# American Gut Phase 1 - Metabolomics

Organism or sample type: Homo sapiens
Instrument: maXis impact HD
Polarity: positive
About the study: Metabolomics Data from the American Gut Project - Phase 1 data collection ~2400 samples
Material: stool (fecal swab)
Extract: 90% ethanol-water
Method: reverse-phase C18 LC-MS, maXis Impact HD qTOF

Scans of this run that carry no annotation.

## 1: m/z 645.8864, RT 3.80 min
mass = [89.0607, 133.0874, 151.0745, 177.1120, 210.1203, 221.1373, 263.1524, 485.2953, 589.3894, 634.8946, 635.3967, 635.8903, 637.3679, 638.3672, 643.4068, 643.9243, 644.0121, 645.8818]
int = [85, 85, 17, 25, 14, 17, 12, 12, 12, 25, 33, 29, 28, 18, 30, 31, 100, 49]

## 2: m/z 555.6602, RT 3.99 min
mass = [81.0695, 125.0853, 133.0869, 179.0983, 188.1021, 199.1237, 215.1288, 221.1320, 243.1340, 259.1554, 285.1596, 343.9881, 496.7436, 517.0021, 523.3124, 541.3175, 543.6399, 548.6559]
int = [15, 7, 17, 8, 8, 8, 100, 8, 10, 16, 8, 8, 8, 8, 21, 14, 8, 9]

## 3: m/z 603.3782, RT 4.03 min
mass = [102.0682, 131.0741, 133.0861, 195.1341, 215.1277, 241.1438, 259.1558, 260.1650, 303.1802, 347.2050, 477.2596, 558.2589, 568.3625, 569.3475, 581.0996, 585.3497, 601.3281, 603.3755]
int = [7, 6, 12, 10, 100, 7, 14, 6, 19, 15, 7, 6, 8, 7, 6, 16, 11, 26]

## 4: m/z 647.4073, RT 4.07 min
mass = [131.0735, 133.0848, 215.0974, 215.1275, 216.1347, 243.1519, 259.1594, 320.8900, 344.8858, 347.1996, 371.0686, 523.3102, 611.3685, 629.3856, 630.3918, 644.0193, 645.0184, 647.4016]
int = [9, 10, 13, 100, 18, 10, 21, 10, 9, 11, 10, 11, 15, 11, 17, 27, 14, 23]

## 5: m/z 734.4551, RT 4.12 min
mass = [89.0616, 133.0872, 134.1055, 187.1331, 197.1175, 215.1288, 216.1325, 233.9812, 285.1631, 344.7803, 347.2093, 347.3962, 370.7439, 399.0886, 635.4072, 673.2725, 699.4233, 734.4584]
int = [10, 9, 10, 10, 10, 99, 20, 10, 15, 13, 22, 13, 9, 9, 12, 11, 23, 100]

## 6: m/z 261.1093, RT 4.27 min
mass = [79.0537, 109.0624, 161.1269, 190.9981, 220.9163, 239.1187]
int = [73, 100, 55, 91, 85, 48]

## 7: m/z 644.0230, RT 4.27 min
mass = [135.0081, 166.0884, 198.9561, 224.1106, 229.1393, 237.1098, 263.1609, 301.1706, 316.1559, 363.2417, 364.0746, 464.9586, 525.3052, 595.2335, 598.0173, 611.4863, 641.0048, 644.0178]
int = [11, 11, 8, 11, 16, 10, 15, 11, 10, 9, 10, 9, 10, 9, 10, 10, 12, 100]

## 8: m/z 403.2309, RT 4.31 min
mass = [89.0571, 158.0377, 160.0072, 164.9227, 198.9632, 215.9913, 236.2025, 239.0858, 249.1417, 310.9972, 325.1989, 349.2614, 363.1174, 365.2961, 381.1091, 392.2155, 401.1260, 403.2326]
int = [12, 10, 8, 11, 8, 8, 9, 7, 7, 8, 8, 9, 12, 8, 8, 8, 10, 100]

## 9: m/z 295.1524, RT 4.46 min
mass = [95.0784, 120.0795, 123.1188, 151.1078, 153.1311, 158.9926, 175.1110, 189.0536, 213.1543, 215.1360, 234.1216, 235.1285, 235.1752, 237.1123, 250.0104, 272.9864, 277.1742, 295.1529]
int = [4, 3, 2, 4, 17, 3, 2, 4, 4, 4, 6, 21, 3, 2, 5, 2, 2, 100]

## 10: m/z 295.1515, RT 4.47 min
mass = [111.0415, 153.1304, 155.0691, 171.1327, 174.9014, 175.1116, 178.0165, 192.0692, 213.1508, 218.1402, 230.0030, 232.9969, 235.1323, 236.1323, 237.1173, 244.0209, 255.0553, 295.1546]
int = [5, 9, 6, 6, 7, 5, 6, 6, 5, 5, 6, 5, 25, 6, 6, 5, 6, 100]

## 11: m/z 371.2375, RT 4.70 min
mass = [119.0168, 132.9932, 134.9615, 220.1474, 227.9768, 237.1569, 243.9379, 247.9269, 270.0867, 277.9406, 289.1684, 297.1723, 348.0135, 349.4101, 355.9545, 357.4308, 369.1574, 369.2233]
int = [57, 57, 41, 47, 59, 80, 49, 53, 43, 86, 53, 59, 51, 47, 100, 59, 57, 43]

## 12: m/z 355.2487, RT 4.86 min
mass = [83.0461, 84.9634, 109.0986, 113.0774, 118.0703, 160.9919, 184.9401, 199.0831, 202.0089, 227.1265, 245.2286, 293.1019, 304.8570, 305.2055, 310.8945, 327.2049, 353.2230, 355.2472]
int = [6, 5, 5, 4, 5, 5, 5, 5, 5, 8, 4, 5, 5, 6, 6, 5, 6, 100]

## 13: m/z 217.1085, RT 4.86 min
mass = [95.0832, 97.0656, 105.0662, 129.0498, 131.9281, 177.0776, 180.9669, 181.1276, 195.0224]
int = [100, 67, 63, 70, 63, 74, 85, 89, 96]

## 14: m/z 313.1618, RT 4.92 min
mass = [93.0706, 99.0414, 125.0253, 151.1093, 165.1647, 215.1706, 237.1125, 250.9400, 269.1316, 269.2482, 271.8660, 285.1365, 308.9150, 311.1846, 313.1626]
int = [10, 9, 13, 7, 8, 6, 10, 6, 7, 9, 9, 6, 10, 9, 100]

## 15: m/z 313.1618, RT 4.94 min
mass = [79.0528, 107.0894, 127.0795, 151.1139, 155.1093, 169.0581, 169.1215, 197.0579, 208.0505, 209.1278, 211.1358, 212.1065, 213.0085, 237.1142, 253.0836, 255.1292, 311.2158, 313.1639]
int = [8, 7, 11, 16, 10, 7, 9, 7, 7, 14, 10, 11, 8, 7, 12, 16, 11, 100]

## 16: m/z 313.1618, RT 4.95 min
mass = [128.9505, 133.1080, 135.0413, 137.0962, 152.1151, 171.1378, 174.0766, 175.1462, 193.1207, 199.0558, 209.1172, 266.9735, 273.0189, 279.2321, 292.1349, 295.2054, 311.1842, 313.1624]
int = [5, 6, 8, 9, 6, 9, 10, 6, 5, 8, 12, 9, 6, 7, 9, 7, 8, 100]

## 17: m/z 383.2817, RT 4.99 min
mass = [89.0591, 127.1128, 171.1380, 172.1396, 365.2541, 381.1930]
int = [3, 3, 100, 14, 13, 2]

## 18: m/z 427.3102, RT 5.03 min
mass = [133.0856, 171.1375, 172.1411, 409.2788, 410.2816]
int = [2, 100, 12, 15, 3]

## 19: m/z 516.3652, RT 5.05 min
mass = [89.0596, 133.0858, 171.1381, 172.1417, 177.1110, 497.3333, 498.3352, 514.3593]
int = [4, 5, 100, 13, 3, 19, 5, 25]

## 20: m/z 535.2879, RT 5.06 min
mass = [125.1306, 159.0793, 171.1396, 201.1679, 225.9560, 243.1471, 246.1261, 273.1062, 321.1322, 346.9244, 355.1335, 408.0766, 425.1900, 446.1979, 499.1263, 532.2120, 533.2977, 535.2894]
int = [6, 6, 11, 7, 7, 6, 7, 7, 9, 6, 7, 6, 7, 6, 7, 6, 69, 100]

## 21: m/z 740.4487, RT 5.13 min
mass = [133.0875, 134.0894, 171.1381, 173.1486, 343.1229, 595.3334, 596.3488, 736.4958, 737.4967, 740.4495]
int = [2, 1, 4, 2, 2, 1, 2, 4, 1, 100]

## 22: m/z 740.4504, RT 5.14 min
mass = [89.0633, 171.1385, 190.0747, 276.1594, 343.1307, 387.1916, 425.7534, 439.1599, 465.1363, 540.0969, 573.3345, 595.3329, 649.0258, 669.6188, 737.4783, 738.0386, 738.1710, 740.4509]
int = [2, 4, 2, 2, 3, 2, 2, 2, 2, 2, 2, 5, 2, 2, 2, 2, 2, 100]

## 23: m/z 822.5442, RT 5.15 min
mass = [89.0592, 133.0833, 171.1097, 171.1390, 172.1410, 177.1137, 198.0747, 239.1532, 277.0143, 432.1787, 678.5790, 719.2920, 743.7776, 760.6901, 777.0778, 797.1542, 805.5212, 822.5440]
int = [11, 4, 5, 100, 14, 6, 3, 3, 3, 3, 2, 3, 3, 2, 4, 3, 5, 58]

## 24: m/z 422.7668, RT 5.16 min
mass = [89.0565, 133.0828, 166.0902, 171.1389, 172.1451, 173.1490, 228.1982, 242.9755, 284.2237, 343.1306, 363.1586, 384.1541, 392.1563, 403.3153, 411.1557, 412.2953, 415.1027, 415.1334]
int = [24, 18, 7, 100, 16, 7, 7, 6, 7, 14, 7, 7, 7, 11, 6, 11, 7, 10]

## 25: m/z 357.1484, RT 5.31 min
mass = [85.0684, 91.0526, 93.0686, 157.0677, 161.1288, 169.0713, 175.1459, 185.0317, 205.1568, 256.1623, 269.1569, 285.9724, 331.2030, 339.1650, 339.2266, 351.9379, 355.2382, 357.1489]
int = [7, 5, 7, 3, 5, 4, 5, 3, 4, 3, 6, 5, 6, 5, 5, 4, 7, 100]

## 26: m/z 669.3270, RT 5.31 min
mass = [101.0630, 323.2478, 335.1572, 343.1226, 357.1490, 357.1923, 358.1518, 359.1401, 361.1298, 387.1645, 489.3376, 522.1868, 557.0380, 571.3624, 589.4225, 603.0557, 622.0262, 644.0589]
int = [4, 7, 5, 9, 100, 8, 13, 13, 5, 5, 7, 5, 5, 6, 6, 5, 5, 4]

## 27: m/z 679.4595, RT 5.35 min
mass = [89.0624, 129.0647, 187.1611, 195.0567, 243.0307, 255.1766, 257.1977, 327.1388, 330.2108, 335.1644, 337.2404, 371.1455, 555.2315, 557.3578, 561.2781, 677.2825, 677.4099, 679.4648]
int = [4, 4, 3, 3, 4, 3, 6, 3, 4, 7, 4, 4, 3, 3, 4, 6, 4, 100]

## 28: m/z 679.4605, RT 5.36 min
mass = [101.0592, 141.0953, 177.1258, 188.1160, 199.1463, 206.1065, 211.1472, 241.1625, 335.1675, 336.1708, 343.1539, 364.1320, 369.1522, 423.2438, 505.3290, 661.5829, 677.2983, 679.4645]
int = [3, 4, 3, 3, 6, 4, 5, 4, 10, 8, 3, 5, 4, 4, 3, 5, 4, 100]

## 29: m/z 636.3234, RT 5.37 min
mass = [119.0856, 143.0838, 145.1038, 157.0982, 159.1189, 199.1475, 200.1463, 235.1849, 257.1897, 259.1682, 275.2075, 439.2785, 497.2662, 519.2542, 559.2849, 560.2714, 581.2548, 636.3223]
int = [39, 65, 51, 54, 49, 100, 42, 33, 82, 40, 37, 36, 34, 57, 56, 84, 35, 66]

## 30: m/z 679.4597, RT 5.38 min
mass = [259.1427, 312.2897, 330.2239, 335.1641, 336.8402, 360.1371, 365.1823, 365.2575, 367.1869, 369.6575, 373.1425, 376.2295, 503.6028, 559.2910, 594.4594, 596.8401, 677.4304, 679.4637]
int = [3, 3, 4, 5, 4, 3, 4, 3, 3, 4, 3, 3, 3, 4, 4, 3, 4, 100]

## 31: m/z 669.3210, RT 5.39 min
mass = [103.0363, 154.1060, 242.2857, 299.1978, 335.1705, 336.8750, 344.2378, 351.2277, 352.6938, 357.1482, 358.1499, 497.8272, 659.0850, 665.6470, 666.3340, 666.3990, 667.3065, 669.3235]
int = [7, 7, 7, 6, 6, 7, 15, 6, 11, 100, 38, 6, 7, 6, 8, 15, 6, 8]

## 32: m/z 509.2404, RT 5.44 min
mass = [140.0856, 171.1370, 173.0766, 213.0282, 223.1832, 245.0863, 263.1634, 302.1473, 316.9726, 329.1788, 390.0950, 392.6873, 397.0462, 444.1498, 445.0746, 449.2111, 469.1561, 471.0492]
int = [14, 14, 14, 13, 16, 15, 14, 17, 19, 17, 13, 19, 13, 18, 13, 100, 24, 14]

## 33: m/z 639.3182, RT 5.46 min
mass = [109.0877, 145.0972, 179.1447, 203.1433, 307.2570, 313.2746, 317.2225, 339.1914, 459.2406, 502.0936, 519.2547, 520.2596, 560.2849, 579.2836, 580.2758, 581.2737, 594.1774, 637.3730]
int = [45, 42, 41, 61, 44, 47, 41, 39, 100, 42, 84, 39, 75, 87, 61, 62, 39, 54]

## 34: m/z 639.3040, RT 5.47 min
mass = [105.0665, 166.1145, 173.1313, 199.1504, 259.1764, 287.0442, 313.2765, 399.2152, 459.2267, 519.2602, 544.8853, 579.2766, 581.2665, 627.3732, 635.3665, 636.3784, 637.3870, 639.3023]
int = [8, 8, 8, 10, 11, 8, 9, 19, 13, 16, 9, 29, 13, 8, 12, 8, 8, 100]

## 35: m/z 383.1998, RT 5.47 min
mass = [83.0130, 97.1023, 99.0265, 133.0856, 159.1144, 167.9619, 171.1340, 185.1182, 217.0981, 245.1442, 284.7932, 297.1610, 321.2076, 323.1840, 345.0820, 379.7274, 381.1963, 381.2448]
int = [36, 52, 47, 40, 64, 41, 36, 38, 31, 79, 60, 60, 29, 95, 33, 59, 52, 100]

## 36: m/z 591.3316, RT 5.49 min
mass = [95.0839, 98.9860, 115.9597, 186.0693, 213.0401, 217.1134, 273.1905, 277.1655, 337.2209, 355.1964, 413.2312, 415.2563, 426.1879, 507.7542, 535.2462, 571.6823, 572.4664, 591.3319]
int = [4, 5, 5, 5, 6, 6, 9, 5, 5, 8, 9, 7, 5, 5, 6, 7, 5, 100]

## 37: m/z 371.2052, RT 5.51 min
mass = [92.0604, 97.1051, 129.0749, 133.0872, 181.0378, 233.1985, 239.1832, 251.1977, 253.0986, 279.1892, 286.8926, 336.9459, 337.2551, 346.2076, 369.2324, 369.2856, 369.3471, 371.2032]
int = [3, 2, 3, 3, 3, 4, 2, 3, 2, 3, 4, 3, 3, 4, 3, 3, 3, 100]

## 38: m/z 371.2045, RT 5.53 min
mass = [109.1029, 111.0435, 129.0494, 129.0672, 141.1314, 169.1549, 202.1053, 209.9271, 239.1872, 241.1279, 244.1054, 265.1938, 328.2089, 329.9504, 359.0034, 365.9440, 368.1943, 371.2051]
int = [2, 3, 2, 2, 3, 3, 3, 3, 2, 2, 2, 2, 2, 2, 2, 3, 2, 100]

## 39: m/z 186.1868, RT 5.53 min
mass = [105.9330, 135.9921, 143.9560, 145.1000, 181.9522, 186.1864]
int = [10, 6, 10, 6, 6, 100]

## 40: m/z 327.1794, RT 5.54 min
mass = [91.0533, 154.0968, 159.0031, 171.0651, 185.0254, 193.1591, 207.1618, 208.0906, 225.0957, 245.1892, 252.2065, 267.1914, 272.2731, 283.1823, 325.2482, 327.1802]
int = [7, 3, 3, 5, 9, 3, 4, 4, 5, 4, 6, 5, 5, 6, 6, 100]

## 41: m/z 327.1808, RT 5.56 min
mass = [77.0056, 131.0841, 135.9693, 137.0596, 149.1367, 185.0030, 190.1664, 199.0044, 199.0405, 206.1038, 213.0540, 218.0668, 317.1699, 321.2778, 325.1664, 325.1935, 327.1801]
int = [3, 10, 4, 4, 6, 6, 6, 5, 6, 5, 5, 5, 4, 5, 5, 4, 100]

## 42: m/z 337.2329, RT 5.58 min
mass = [144.0980, 148.0868, 159.1017, 171.1352, 201.0942, 235.0763, 251.0803, 277.1383, 287.1372, 321.2654, 335.2206, 337.2357]
int = [7, 6, 11, 12, 9, 7, 8, 6, 5, 13, 8, 100]

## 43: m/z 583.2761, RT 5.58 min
mass = [133.1019, 147.1147, 159.1203, 171.1194, 201.1597, 341.2065, 401.2274, 461.2469, 462.2688, 463.2281, 464.2319, 520.2567, 521.2701, 523.2572, 524.2606, 558.0233, 581.2927, 583.2773]
int = [6, 6, 6, 7, 11, 8, 8, 15, 10, 14, 9, 6, 14, 29, 6, 6, 100, 84]

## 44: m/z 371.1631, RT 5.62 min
mass = [77.0032, 95.0837, 96.8740, 105.0432, 106.0750, 113.0597, 199.0371, 273.0783, 279.2259, 290.9274, 309.9532, 336.2072, 336.3272, 337.8229, 353.1258, 360.0003, 369.2261, 371.1653]
int = [6, 5, 5, 4, 6, 4, 5, 4, 4, 3, 4, 5, 10, 8, 7, 6, 5, 100]

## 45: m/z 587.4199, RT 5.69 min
mass = [89.0597, 133.0859, 177.1122, 199.1694, 200.1732, 569.3892, 570.3931, 587.4208]
int = [4, 5, 2, 100, 13, 18, 5, 14]

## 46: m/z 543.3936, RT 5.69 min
mass = [89.0598, 133.0862, 199.1697, 200.1737, 525.3632, 526.3689, 543.3937]
int = [3, 3, 100, 14, 14, 4, 9]

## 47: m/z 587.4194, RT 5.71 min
mass = [89.0596, 133.0859, 199.1696, 200.1732, 569.3905, 570.3904, 587.4193]
int = [4, 5, 100, 14, 22, 8, 20]

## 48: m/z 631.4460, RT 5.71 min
mass = [89.0601, 133.0854, 177.1125, 199.1693, 200.1729, 613.4171, 614.4173, 631.4479]
int = [6, 4, 2, 100, 14, 16, 5, 18]

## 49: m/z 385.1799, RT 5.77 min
mass = [225.1636, 287.9392, 309.8482, 323.2513, 324.2081, 326.2933, 334.1512, 360.2786, 365.2396, 383.2934, 385.1802]
int = [4, 7, 7, 6, 7, 6, 8, 10, 4, 7, 100]

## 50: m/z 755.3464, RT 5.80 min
mass = [89.0612, 157.1022, 159.1142, 184.1244, 197.1318, 253.1981, 347.2742, 385.1842, 438.2282, 453.2620, 517.2592, 635.2957, 636.3285, 693.3427, 695.3210, 753.3674, 753.4464, 755.3449]
int = [8, 12, 10, 8, 10, 11, 8, 9, 7, 10, 8, 13, 10, 10, 11, 53, 8, 100]

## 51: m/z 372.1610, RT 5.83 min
mass = [93.0677, 144.9359, 165.0722, 176.1521, 188.1525, 189.0468, 191.1807, 225.1306, 227.1524, 303.0977, 309.1508, 317.1603, 331.9560, 372.1565]
int = [55, 45, 65, 100, 52, 47, 100, 85, 77, 50, 62, 40, 47, 97]

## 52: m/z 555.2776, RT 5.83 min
mass = [91.0551, 139.0768, 147.0839, 177.1281, 178.1318, 219.1162, 220.2280, 401.1276, 429.1559, 439.2773, 491.1825, 495.2588, 496.2600, 497.3028, 552.2748, 552.7555, 553.3149, 555.2764]
int = [8, 7, 9, 7, 12, 7, 10, 7, 7, 9, 8, 17, 8, 7, 8, 8, 32, 100]

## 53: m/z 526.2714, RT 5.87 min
mass = [95.0868, 107.0868, 119.0875, 147.1177, 285.1930, 345.1926, 351.1558, 359.7278, 403.2113, 405.2247, 406.2264, 411.1629, 463.2666, 465.2452, 466.2487, 523.2878, 524.2931, 526.2682]
int = [19, 13, 25, 17, 11, 16, 20, 13, 12, 63, 15, 33, 26, 90, 20, 73, 34, 100]

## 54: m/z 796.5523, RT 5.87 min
mass = [81.0351, 89.0616, 149.1227, 159.1155, 209.1361, 227.1253, 371.1605, 401.1844, 485.1966, 635.2801, 672.3806, 675.3282, 675.4575, 678.0476, 693.5109, 792.9110, 794.4984, 796.5484]
int = [4, 4, 5, 4, 5, 5, 8, 5, 5, 5, 4, 3, 5, 5, 4, 4, 4, 100]

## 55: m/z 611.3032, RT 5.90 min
mass = [95.0821, 147.0767, 148.1228, 165.1301, 204.0782, 215.1280, 229.1934, 288.1822, 339.1447, 431.2442, 491.2571, 492.2634, 549.3052, 551.2795, 562.7759, 609.2296, 609.3272, 611.3077]
int = [12, 11, 14, 11, 9, 11, 23, 10, 11, 37, 28, 11, 30, 42, 11, 16, 62, 100]

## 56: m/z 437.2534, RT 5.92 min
mass = [89.0582, 98.9828, 107.0866, 177.1178, 179.1743, 193.0474, 195.0044, 199.0908, 217.1021, 237.1916, 319.1841, 345.8037, 367.8669, 377.2238, 379.2237, 423.3244, 435.2330, 437.2533]
int = [7, 7, 7, 14, 8, 7, 6, 6, 6, 12, 11, 8, 8, 36, 11, 15, 12, 100]

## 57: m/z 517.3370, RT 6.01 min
mass = [95.0898, 133.0899, 173.0769, 187.0032, 199.1394, 260.2148, 328.1854, 381.2660, 415.1800, 441.2781, 443.2569, 450.1750, 454.1687, 473.1859, 491.9685, 514.2998, 515.3375, 517.3333]
int = [6, 10, 6, 6, 5, 5, 7, 10, 8, 5, 8, 8, 8, 5, 7, 9, 5, 100]

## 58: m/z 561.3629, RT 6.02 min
mass = [89.0583, 105.0669, 135.1133, 174.9919, 206.7946, 280.2997, 302.2436, 337.9197, 355.2516, 369.0729, 439.2630, 443.2701, 512.8481, 514.0201, 518.2307, 558.3747, 559.3909, 561.3600]
int = [12, 8, 8, 7, 7, 7, 7, 7, 7, 7, 7, 7, 8, 8, 8, 9, 11, 100]

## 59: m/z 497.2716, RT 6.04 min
mass = [133.0693, 216.1546, 233.1865, 234.9316, 251.1757, 320.1466, 352.2155, 377.2392, 428.4742, 437.2651, 438.2545, 442.2816, 446.2870, 449.2100, 481.3731, 495.2634, 495.3332, 497.2717]
int = [8, 11, 7, 9, 7, 7, 8, 10, 8, 19, 8, 8, 10, 9, 7, 18, 10, 100]

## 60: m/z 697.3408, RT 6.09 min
mass = [175.1470, 199.1597, 255.2130, 337.2303, 385.1851, 395.2568, 397.2317, 516.3038, 517.2643, 575.3242, 577.2878, 577.3228, 635.3400, 636.3412, 637.3109, 638.3364, 695.3604, 697.3456]
int = [5, 4, 5, 3, 10, 4, 6, 4, 4, 4, 4, 8, 8, 5, 15, 4, 40, 100]
